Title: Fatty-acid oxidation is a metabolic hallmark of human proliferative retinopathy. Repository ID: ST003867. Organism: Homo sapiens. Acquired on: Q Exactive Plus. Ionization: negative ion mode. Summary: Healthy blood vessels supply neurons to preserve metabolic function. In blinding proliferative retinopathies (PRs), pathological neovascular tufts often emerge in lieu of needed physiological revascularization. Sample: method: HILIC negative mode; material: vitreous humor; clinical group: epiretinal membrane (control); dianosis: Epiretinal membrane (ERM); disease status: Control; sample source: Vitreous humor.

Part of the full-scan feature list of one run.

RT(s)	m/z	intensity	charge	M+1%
208	577.060	3.7e5	-	-
208	559.124	2.9e5	-	-
208	101.072	2.7e5	-	-
208	175.051	2.0e5	-	-
208	228.062	2.0e5	-	-
208	414.057	2.0e5	-	-
208	171.028	1.5e5	-	-
209	331.050	1.3e6	1	7
209	295.053	2.9e5	-	-
209	555.079	1.7e6	-	-
209	128.035	1.2e6	-	-
209	637.083	1.1e6	1	23
209	495.056	6.2e5	-	-
209	610.072	2.2e5	-	-
209	125.036	1.7e5	-	-
209	212.085	3.7e5	-	-
209	139.979	1.9e5	-	-
209	213.049	1.3e6	-	-
209	313.113	1.2e6	1	8
209	413.054	1.0e6	-	-
209	719.087	5.1e5	-	-
209	146.059	4.9e5	-	-
209	377.056	4.0e5	-	-
209	477.120	3.4e5	-	-
209	141.034	2.8e5	-	-
210	395.117	5.2e5	-	-
210	551.359	2.7e5	-	-
210	439.307	2.6e5	-	-
210	82.003	2.5e5	-	-
210	641.128	2.4e5	-	-
210	451.307	1.9e5	-	-
210	310.072	6.4e5	-	-
210	109.041	3.5e5	-	-
210	122.022	2.7e5	-	-
211	167.044	1.1e6	-	-
211	286.103	6.6e5	-	-
211	556.082	3.8e5	-	-
211	508.317	3.1e5	1	32
211	554.372	2.5e5	-	-
211	541.061	2.5e5	-	-
211	83.050	1.8e5	-	-
211	365.223	5.8e5	-	-
211	282.057	5.5e5	-	-
211	446.064	4.2e5	-	-
211	205.054	2.8e5	-	-
211	278.154	2.5e5	-	-
211	659.064	2.0e5	-	-
211	382.202	1.9e5	-	-
211	364.061	5.5e5	-	-
211	160.911	2.5e5	-	-
211	121.030	2.4e5	-	-
211	475.307	2.3e5	-	-
211	249.977	2.1e5	-	-
212	186.039	2.3e5	-	-
212	528.066	2.3e5	-	-
212	87.009	2.0e5	-	-
212	507.295	1.9e5	-	-
212	73.029	1.7e5	-	-
212	117.056	1.8e6	-	-
212	158.912	2.7e5	-	-
213	74.025	5.4e5	-	-
213	420.266	2.0e5	-	-
213	214.082	3.8e5	-	-
213	456.017	2.0e5	-	-
213	305.005	2.9e5	-	-
213	223.009	2.8e5	-	-
214	126.003	3.5e5	-	-
214	130.088	3.1e5	-	-
214	288.014	2.0e5	-	-
214	538.020	2.5e5	-	-
214	649.033	2.1e5	-	-
214	171.139	2.0e5	-	-
214	125.011	1.8e5	-	-
215	489.285	2.0e5	-	-
215	321.197	1.8e5	-	-
215	206.011	9.7e5	-	-
215	413.004	3.4e5	-	-
215	220.065	1.7e5	-	-
215	716.045	3.2e5	-	-
215	175.051	2.6e5	-	-
215	156.028	2.3e5	-	-
216	262.070	1.6e6	-	-
216	284.052	4.4e5	-	-
216	448.058	2.3e5	-	-
216	210.008	1.8e5	-	-
216	195.025	4.3e5	-	-
216	370.017	2.4e5	-	-
216	391.239	2.2e5	-	-
216	199.059	1.1e6	-	-
216	196.029	4.3e5	-	-
216	344.073	3.7e5	-	-
216	112.986	3.2e5	-	-
216	214.079	2.1e5	-	-
216	306.149	1.8e5	-	-
216	366.055	3.6e5	-	-
217	179.056	2.3e5	-	-
217	202.049	2.3e5	-	-
217	257.070	2.3e5	-	-
217	426.076	2.0e5	-	-
217	188.987	2.5e5	-	-
217	476.339	2.0e5	-	-
217	283.029	1.8e5	-	-
217	507.295	1.7e5	-	-
217	442.271	2.7e5	-	-
217	263.073	1.9e5	-	-
218	185.007	2.4e5	-	-
218	118.059	2.0e5	-	-
218	205.160	1.9e5	-	-
218	459.313	1.5e5	-	-
218	691.388	3.5e5	-	-
218	141.035	3.0e5	-	-
218	131.072	2.7e5	-	-
218	223.031	2.5e5	-	-
218	432.265	1.7e5	-	-
218	141.029	4.5e5	-	-
218	419.114	3.6e5	-	-
218	145.051	3.2e5	-	-
218	709.354	1.9e5	-	-
218	450.295	1.9e5	-	-
218	124.992	1.3e6	-	-
218	131.083	5.6e5	-	-
218	492.991	3.8e5	-	-
218	656.999	3.3e5	-	-
219	493.318	3.0e5	-	-
219	406.250	2.5e5	-	-
219	495.006	2.4e5	-	-
219	448.261	2.3e5	-	-
219	209.073	2.1e5	-	-
219	538.020	1.8e5	-	-
219	255.108	1.4e6	1	14
219	143.991	7.8e5	-	-
219	497.313	2.6e5	-	-
219	246.981	2.1e5	-	-
219	304.170	1.7e5	-	-
219	485.025	1.7e5	-	-
219	199.171	1.6e5	-	-
219	212.060	1.5e5	-	-
219	337.111	5.8e5	-	-
219	270.102	1.8e5	-	-
219	577.010	1.7e5	-	-
219	283.029	1.6e5	-	-
219	506.302	2.1e5	-	-
219	535.328	2.0e5	-	-
220	115.040	4.9e5	-	-
220	223.009	2.9e5	-	-
220	136.991	2.1e5	-	-
220	381.010	2.0e5	-	-
220	451.308	1.9e5	-	-
220	347.213	2.0e5	-	-
220	605.041	1.8e5	-	-
220	306.149	2.0e5	-	-
221	501.117	1.7e5	-	-
221	716.045	2.5e5	-	-
221	174.108	2.4e5	-	-
221	246.981	2.3e5	-	-
221	210.008	1.7e5	-	-
221	538.346	1.6e5	-	-
221	208.069	8.5e5	-	-
221	169.018	3.7e5	-	-
221	739.004	2.3e5	-	-
221	235.018	2.0e5	-	-
221	287.098	1.5e5	-	-
221	108.996	4.8e5	-	-
221	492.286	3.7e5	-	-
221	76.970	2.8e5	-	-
221	553.037	2.5e5	-	-
221	317.021	2.3e5	-	-
222	495.304	2.6e5	-	-
222	510.296	2.3e5	-	-
222	553.338	2.0e5	-	-
222	101.061	1.9e5	-	-
222	599.382	2.9e5	-	-
222	493.318	2.8e5	-	-
222	383.234	2.1e5	-	-
222	495.007	2.0e5	-	-
222	328.985	1.9e5	-	-
222	495.333	1.6e5	-	-
223	453.287	1.8e5	-	-
223	223.031	2.2e5	-	-
223	211.065	5.9e5	-	-
223	141.071	4.1e5	-	-
223	122.022	3.2e5	-	-
223	283.265	2.8e5	-	-
223	385.009	2.4e5	-	-
223	175.035	3.0e5	-	-
223	292.011	2.8e5	-	-
223	171.139	1.8e5	-	-
224	489.284	2.8e5	-	-
224	399.024	1.6e5	-	-
224	176.984	4.6e5	-	-
224	431.282	1.8e5	-	-
224	467.011	1.7e5	-	-
224	73.029	1.9e5	-	-
224	214.049	1.6e5	-	-
224	225.080	5.1e5	-	-
224	299.006	4.1e5	-	-
224	331.000	3.9e5	-	-
224	469.289	2.3e5	-	-
224	129.019	2.0e5	-	-
224	381.010	2.0e5	-	-
224	209.073	1.8e5	-	-
224	304.170	1.7e5	-	-
224	541.338	1.6e5	-	-
224	461.292	1.6e5	-	-
225	131.046	8.8e5	-	-
225	206.995	2.2e5	-	-
225	285.047	3.4e5	-	-
225	538.346	1.9e5	-	-
225	205.054	2.5e5	-	-
226	420.266	2.7e5	-	-
226	727.363	2.1e5	-	-
226	211.059	2.0e5	-	-
226	131.046	1.5e6	-	-
226	209.066	7.2e5	-	-
226	408.284	5.2e5	-	-
226	426.295	1.6e5	-	-
226	358.995	1.6e5	-	-
226	235.112	3.5e5	-	-
226	661.375	2.4e5	-	-
226	242.176	2.0e5	-	-
226	250.109	1.7e5	-	-
226	449.292	6.6e5	-	-
226	254.961	1.7e5	-	-
227	213.075	3.3e5	-	-
227	141.042	3.2e5	-	-
227	617.350	3.1e5	-	-
227	495.304	2.2e5	-	-
227	439.307	2.1e5	-	-
227	463.013	2.0e5	-	-
227	539.322	1.6e5	-	-
227	486.315	3.5e5	-	-
227	482.302	3.1e5	-	-
227	374.015	2.5e5	-	-
227	138.020	1.6e5	-	-
227	213.049	8.7e5	-	-
227	451.308	2.4e5	-	-
227	303.006	2.3e5	-	-
227	468.287	7.1e5	-	-
227	434.300	4.2e5	-	-
227	209.073	2.2e5	-	-
227	459.313	1.9e5	-	-
227	137.036	1.8e5	-	-
227	477.323	1.6e5	-	-
228	425.292	6.6e5	-	-
228	199.171	1.9e5	-	-
228	186.974	7.7e5	-	-
228	526.346	3.8e5	-	-
228	481.318	3.4e5	-	-
228	554.372	3.0e5	-	-
228	140.992	2.5e5	-	-
228	253.021	2.4e5	-	-
228	114.020	1.8e5	-	-
228	287.098	1.8e5	-	-
228	125.995	1.6e5	-	-
228	236.065	1.3e6	-	-
228	192.070	6.7e5	-	-
228	635.360	3.3e5	-	-
228	177.047	3.2e5	-	-
228	267.091	2.9e5	-	-
228	258.047	2.9e5	-	-
228	133.051	2.9e5	-	-
228	276.992	1.9e5	-	-
228	283.029	1.5e5	-	-
228	317.021	2.3e5	-	-
228	727.364	2.1e5	-	-
228	117.001	1.9e5	-	-
229	340.051	2.9e5	-	-
229	551.359	2.7e5	-	-
229	535.328	1.8e5	-	-
229	123.012	1.5e5	-	-
229	643.365	1.5e5	-	-
229	76.970	2.9e5	-	-
229	257.070	2.9e5	-	-
229	334.144	1.6e5	-	-
229	195.058	1.5e5	-	-
229	200.989	2.8e5	-	-
229	121.030	2.8e5	-	-
230	433.297	1.6e6	-	-
230	253.075	5.6e5	-	-
230	108.996	5.0e5	-	-
230	154.947	3.1e5	-	-
230	101.024	2.8e5	-	-
230	599.382	2.5e5	-	-
230	248.997	2.4e5	-	-
230	450.324	2.3e5	-	-
230	318.069	2.0e5	-	-
230	272.089	1.9e5	-	-
230	347.213	1.5e5	-	-
230	194.057	6.4e5	-	-
230	364.239	6.0e5	-	-
230	537.344	6.0e5	-	-
230	160.911	2.0e5	-	-
230	580.388	1.6e5	-	-
230	485.313	1.3e6	-	-
230	494.302	9.1e5	-	-
230	268.042	5.5e5	-	-
230	390.255	4.4e5	-	-
230	499.329	4.1e5	1	19
230	567.029	2.7e5	-	-
230	416.270	2.7e5	-	-
230	475.307	2.3e5	-	-
230	553.338	1.9e5	-	-
230	528.355	1.7e5	-	-
230	525.344	1.1e6	-	-
230	435.276	4.1e5	-	-
230	105.039	2.8e5	-	-
230	157.033	2.6e5	-	-
230	523.329	2.3e5	-	-
231	155.002	8.8e5	-	-
231	220.065	2.7e5	-	-
231	175.035	2.4e5	-	-
231	82.003	2.3e5	-	-
231	507.295	1.7e5	-	-
231	463.308	4.5e5	-	-
231	453.287	1.7e5	-	-
231	432.048	4.0e5	-	-
231	174.059	3.6e5	-	-
231	172.023	2.9e5	-	-
231	267.046	2.5e5	-	-
231	489.285	2.3e5	-	-
231	514.051	2.1e5	-	-
231	129.006	2.0e5	-	-
231	349.050	1.8e5	-	-
231	543.354	1.6e5	-	-
231	709.355	1.5e5	-	-
232	74.025	4.3e5	-	-
232	140.963	3.4e5	-	-
232	212.055	2.5e5	-	-
232	278.154	2.2e5	-	-
232	209.073	2.1e5	-	-
232	450.295	2.0e5	-	-
232	729.362	1.7e5	-	-
232	350.045	5.1e5	-	-
232	212.085	3.6e5	-	-
232	212.067	3.1e5	-	-
232	382.249	1.7e5	-	-
232	471.298	1.7e5	-	-
232	673.030	1.5e5	-	-
232	406.250	2.4e5	-	-
232	451.308	1.8e5	-	-
232	78.919	1.7e6	-	-
232	266.076	1.5e5	-	-
233	130.051	5.7e5	-	-
233	495.007	1.6e5	-	-
233	216.049	8.0e5	-	-
233	467.302	5.2e5	-	-
233	497.313	3.4e5	-	-
233	186.047	2.3e5	-	-
233	424.260	1.6e5	-	-
233	235.018	1.4e5	-	-
233	210.089	1.6e5	-	-
233	88.040	2.2e5	-	-
234	456.017	1.7e5	-	-
234	116.973	1.6e6	-	-
234	141.030	2.9e5	-	-
234	261.128	1.6e5	-	-
234	527.323	1.5e5	-	-
234	217.003	1.3e6	-	-
234	141.006	4.5e5	-	-
234	162.920	3.9e5	-	-
234	177.023	2.1e5	-	-
234	160.922	4.0e5	-	-
234	403.022	3.1e5	-	-
234	472.281	2.5e5	-	-
234	328.985	1.7e5	-	-
235	321.018	2.7e5	-	-
235	485.024	1.7e5	-	-
235	168.078	1.7e5	-	-
235	357.016	5.7e5	-	-
235	143.024	2.6e5	-	-
235	209.073	1.6e5	-	-
235	521.022	1.6e5	-	-
235	507.216	1.6e5	-	-
235	275.013	6.6e5	-	-
235	211.020	4.2e5	-	-
235	581.044	3.9e5	-	-
235	138.020	1.6e5	-	-
235	417.037	1.6e6	1	13
235	499.040	6.8e5	-	-
235	213.075	3.2e5	-	-
235	529.051	1.7e5	-	-
236	212.086	3.7e5	-	-
236	439.019	2.7e5	-	-
236	447.048	3.4e5	-	-
236	239.015	2.1e5	-	-
236	100.497	1.5e5	-	-
236	190.933	9.2e5	-	-
236	283.041	6.3e5	-	-
236	193.010	4.3e5	-	-
236	293.023	2.3e5	-	-
236	501.300	2.3e5	-	-
237	192.931	8.8e5	-	-
237	503.279	3.0e5	-	-
237	475.284	1.9e5	-	-
237	488.287	1.9e5	-	-
237	499.281	1.8e5	-	-
237	164.464	1.7e5	-	-
237	582.373	1.6e5	-	-
237	143.033	1.2e6	-	-
237	362.982	1.2e6	1	7
